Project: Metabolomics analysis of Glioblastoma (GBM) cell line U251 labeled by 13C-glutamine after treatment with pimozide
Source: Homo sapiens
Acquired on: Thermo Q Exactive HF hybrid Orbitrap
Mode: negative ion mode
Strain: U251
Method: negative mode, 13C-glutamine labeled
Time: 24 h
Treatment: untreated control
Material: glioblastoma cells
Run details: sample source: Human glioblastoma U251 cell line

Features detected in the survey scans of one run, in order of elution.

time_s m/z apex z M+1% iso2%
88 377.085 5.7e5 1 14 31
88 220.814 3.7e5 - - -
88 248.960 2.0e5 - - -
88 387.114 1.6e5 - - -
88 158.847 1.5e6 - - -
88 166.833 7.9e5 - - -
88 185.845 5.0e5 - - -
88 218.817 4.1e5 - - -
88 113.989 3.7e5 - - -
88 229.083 3.4e5 - - -
88 207.837 4.1e5 - - -
88 228.903 2.1e5 - - -
88 193.816 3.6e5 - - -
88 327.032 2.3e5 - - -
89 119.035 1.1e6 1 3 -
89 304.115 7.8e5 1 12 -
89 183.848 7.7e5 - - -
89 219.981 4.1e5 - - -
89 238.931 2.6e5 - - -
89 278.829 1.8e5 - - -
89 218.874 1.7e5 - - -
89 198.000 8.8e5 1 7 34
89 201.802 7.1e5 - - -
89 127.001 3.4e5 - - -
89 230.010 1.7e5 - - -
89 164.019 1.5e5 - - -
89 125.873 1.5e5 - - -
89 161.843 5.5e5 - - -
89 205.840 4.5e5 - - -
89 170.944 3.0e5 - - -
89 270.845 1.5e5 - - -
89 165.836 1.7e5 - - -
89 220.871 1.8e5 - - -
89 180.900 1.8e5 - - -
89 177.041 1.2e6 - - -
89 128.960 5.9e5 - - -
89 546.956 2.6e5 - - -
90 180.973 4.7e5 - - -
90 169.062 3.4e5 - - -
90 136.044 1.4e6 - - -
